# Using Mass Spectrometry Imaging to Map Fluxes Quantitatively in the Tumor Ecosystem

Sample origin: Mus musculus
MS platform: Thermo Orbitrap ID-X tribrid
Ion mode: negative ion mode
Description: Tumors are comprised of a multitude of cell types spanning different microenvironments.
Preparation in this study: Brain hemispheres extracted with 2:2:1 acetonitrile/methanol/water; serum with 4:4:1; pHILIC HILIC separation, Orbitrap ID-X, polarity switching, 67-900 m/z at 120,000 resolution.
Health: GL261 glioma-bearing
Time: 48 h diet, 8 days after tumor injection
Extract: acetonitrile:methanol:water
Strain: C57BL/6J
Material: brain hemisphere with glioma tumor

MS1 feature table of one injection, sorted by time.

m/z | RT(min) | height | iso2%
87.009 | 14.30 | 6.0e3 | -
75.009 | 14.30 | 3.7e3 | -
138.935 | 14.30 | 3.5e3 | -
120.972 | 14.30 | 2.8e3 | -
74.025 | 14.30 | 2.8e3 | -
154.960 | 14.30 | 2.6e3 | -
82.030 | 14.30 | 1.9e3 | -
95.980 | 14.33 | 9.1e3 | -
121.029 | 14.33 | 3.3e3 | -
105.044 | 14.33 | 2.3e3 | -
94.001 | 14.33 | 2.2e3 | -
136.040 | 14.33 | 2.0e3 | -
171.103 | 14.33 | 1.6e3 | -
83.025 | 14.37 | 7.2e3 | -
94.992 | 14.37 | 4.5e3 | -
216.922 | 14.37 | 3.7e3 | -
234.932 | 14.37 | 2.3e3 | -
87.045 | 14.37 | 2.1e3 | -
131.035 | 14.37 | 1.6e3 | -
87.009 | 14.40 | 6.1e3 | -
117.019 | 14.40 | 2.0e3 | -
115.040 | 14.40 | 1.9e3 | -
111.020 | 14.40 | 1.9e3 | -
105.044 | 14.40 | 1.8e3 | -
94.998 | 14.40 | 1.5e3 | -
94.993 | 14.43 | 3.2e4 | -
194.906 | 14.43 | 6.9e3 | -
96.977 | 14.43 | 5.6e3 | -
116.959 | 14.43 | 3.8e3 | -
74.025 | 14.43 | 2.8e3 | -
172.970 | 14.43 | 2.4e3 | -
120.972 | 14.43 | 2.3e3 | -
100.040 | 14.43 | 2.0e3 | -
116.964 | 14.43 | 1.9e3 | -
129.056 | 14.43 | 1.9e3 | -
130.051 | 14.43 | 1.6e3 | -
144.975 | 14.47 | 7.6e3 | -
396.861 | 14.47 | 5.1e3 | -
85.030 | 14.47 | 4.9e3 | -
142.051 | 14.47 | 2.4e3 | -
472.858 | 14.47 | 1.9e3 | -
114.936 | 14.47 | 1.7e3 | -
157.123 | 14.50 | 5.2e3 | -
121.041 | 14.50 | 4.2e3 | -
96.970 | 14.50 | 3.4e3 | -
130.087 | 14.50 | 3.2e3 | -
124.040 | 14.50 | 2.9e3 | -
179.056 | 14.50 | 1.8e3 | -
94.993 | 14.53 | 3.2e4 | -
88.988 | 14.53 | 2.4e3 | -
116.035 | 14.53 | 2.3e3 | -
86.025 | 14.53 | 1.9e3 | -
115.040 | 14.53 | 1.8e3 | -
103.038 | 14.57 | 2.8e3 | -
215.937 | 14.57 | 1.7e3 | -
77.970 | 14.57 | 1.6e3 | -
87.009 | 14.60 | 7.5e3 | -
96.977 | 14.60 | 4.7e3 | -
148.040 | 14.60 | 3.8e3 | -
135.045 | 14.60 | 2.4e3 | -
96.009 | 14.60 | 2.1e3 | -
179.056 | 14.60 | 1.8e3 | -
171.139 | 14.60 | 1.6e3 | -
191.020 | 14.63 | 1.1e4 | -
98.025 | 14.63 | 5.6e3 | -
138.935 | 14.63 | 4.3e3 | -
107.934 | 14.63 | 4.1e3 | -
158.950 | 14.63 | 4.1e3 | -
124.040 | 14.63 | 3.0e3 | -
116.072 | 14.63 | 2.2e3 | -
82.030 | 14.63 | 2.0e3 | -
127.015 | 14.63 | 1.8e3 | -
93.009 | 14.67 | 2.1e3 | -
109.041 | 14.67 | 1.5e3 | -
176.961 | 14.70 | 6.8e3 | -
194.906 | 14.70 | 5.9e3 | -
173.494 | 14.70 | 4.9e3 | -
118.009 | 14.70 | 2.4e3 | -
96.009 | 14.70 | 2.3e3 | -
74.993 | 14.70 | 1.9e3 | -
115.040 | 14.70 | 1.7e3 | -
93.019 | 14.73 | 7.2e3 | -
175.960 | 14.73 | 6.3e3 | -
98.025 | 14.73 | 5.7e3 | -
157.123 | 14.73 | 5.5e3 | -
550.844 | 14.73 | 2.5e3 | -
97.041 | 14.73 | 2.1e3 | -
88.040 | 14.76 | 7.1e3 | -
75.962 | 14.76 | 3.7e3 | -
91.040 | 14.80 | 4.5e3 | -
117.929 | 14.80 | 3.3e3 | -
172.958 | 14.80 | 3.0e3 | -
135.045 | 14.80 | 2.8e3 | -
195.906 | 14.80 | 2.5e3 | -
245.879 | 14.80 | 2.1e3 | -
99.926 | 14.80 | 1.9e3 | -
144.975 | 14.83 | 6.8e3 | -
176.961 | 14.83 | 6.7e3 | -
92.025 | 14.83 | 4.5e3 | -
96.960 | 14.83 | 2.6e3 | -
87.045 | 14.83 | 2.0e3 | -
122.025 | 14.83 | 1.5e3 | -
99.020 | 14.86 | 4.3e3 | -
179.056 | 14.86 | 2.3e3 | -
111.020 | 14.86 | 2.3e3 | -
178.051 | 14.90 | 4.5e3 | -
80.965 | 14.90 | 3.1e3 | -
166.054 | 14.93 | 7.8e3 | -
93.019 | 14.93 | 5.7e3 | -
102.056 | 14.93 | 3.8e3 | -
121.029 | 14.93 | 3.5e3 | -
154.960 | 14.93 | 3.4e3 | -
74.025 | 14.93 | 2.5e3 | -
88.988 | 14.93 | 2.1e3 | -
172.970 | 14.93 | 1.6e3 | -
768.793 | 14.93 | 1.5e3 | -
160.949 | 14.96 | 3.3e3 | -
350.914 | 14.96 | 3.1e3 | -
118.009 | 14.96 | 2.5e3 | -
116.927 | 14.96 | 2.4e3 | -
74.991 | 14.96 | 2.4e3 | -
134.047 | 14.99 | 4.6e3 | -
85.029 | 14.99 | 4.5e3 | -
95.980 | 15.03 | 8.8e3 | -
120.972 | 15.03 | 2.3e3 | -
97.041 | 15.03 | 2.0e3 | -
113.036 | 15.03 | 1.8e3 | -
133.014 | 15.06 | 5.8e3 | -
157.123 | 15.06 | 4.8e3 | -
75.009 | 15.06 | 3.4e3 | -
93.009 | 15.06 | 2.7e3 | -
94.030 | 15.06 | 1.8e3 | -
87.045 | 15.06 | 1.8e3 | -
648.821 | 15.06 | 1.5e3 | -
104.043 | 15.09 | 1.3e4 | -
74.025 | 15.09 | 2.5e3 | -
120.972 | 15.13 | 2.6e3 | -
162.982 | 15.13 | 2.1e3 | -
114.936 | 15.13 | 2.0e3 | -
154.947 | 15.13 | 2.0e3 | -
111.020 | 15.13 | 2.0e3 | -
88.040 | 15.16 | 6.5e3 | -
116.035 | 15.16 | 2.3e3 | -
129.056 | 15.16 | 2.2e3 | -
115.040 | 15.16 | 2.1e3 | -
116.072 | 15.16 | 1.9e3 | -
127.897 | 15.16 | 1.8e3 | -
76.970 | 15.19 | 3.1e4 | -
94.001 | 15.19 | 2.3e3 | -
176.961 | 15.22 | 6.1e3 | -
107.934 | 15.22 | 5.5e3 | -
91.040 | 15.22 | 5.3e3 | -
75.962 | 15.22 | 4.3e3 | -
85.029 | 15.22 | 4.2e3 | -
121.041 | 15.22 | 4.0e3 | -
97.041 | 15.22 | 2.3e3 | -
133.014 | 15.26 | 6.0e3 | -
134.047 | 15.26 | 5.7e3 | -
158.950 | 15.26 | 3.5e3 | -
80.965 | 15.26 | 2.9e3 | -
74.994 | 15.26 | 2.4e3 | -
154.947 | 15.26 | 2.3e3 | -
100.040 | 15.26 | 2.1e3 | -
116.035 | 15.26 | 2.0e3 | -
234.920 | 15.29 | 5.4e3 | -
374.866 | 15.29 | 2.4e3 | -
93.009 | 15.29 | 2.2e3 | -
171.139 | 15.29 | 1.6e3 | -
94.980 | 15.32 | 2.7e4 | -
272.925 | 15.32 | 1.7e3 | -
138.935 | 15.36 | 3.8e3 | -
179.056 | 15.36 | 2.1e3 | -
196.867 | 15.36 | 1.6e3 | -
78.958 | 15.39 | 2.4e4 | -
93.019 | 15.39 | 7.1e3 | -
91.040 | 15.39 | 5.3e3 | -
134.047 | 15.39 | 5.2e3 | -
96.970 | 15.39 | 3.6e3 | -
124.040 | 15.39 | 3.4e3 | -
96.009 | 15.39 | 2.0e3 | -
74.994 | 15.39 | 1.7e3 | -
102.056 | 15.42 | 3.0e3 | -
77.970 | 15.42 | 1.8e3 | -
144.975 | 15.45 | 6.8e3 | -
157.123 | 15.45 | 5.5e3 | -
75.009 | 15.45 | 3.9e3 | -
130.087 | 15.45 | 3.7e3 | -
88.988 | 15.45 | 2.6e3 | -
114.936 | 15.45 | 2.2e3 | -
118.009 | 15.49 | 2.4e3 | -
724.830 | 15.49 | 1.6e3 | -
112.986 | 15.52 | 1.4e4 | -
95.980 | 15.52 | 7.3e3 | -
176.961 | 15.52 | 6.4e3 | -
107.934 | 15.52 | 5.8e3 | -
102.056 | 15.52 | 3.8e3 | -
96.960 | 15.52 | 3.4e3 | -
116.072 | 15.52 | 2.5e3 | -
170.997 | 15.52 | 1.9e3 | -
76.970 | 15.55 | 3.3e4 | -
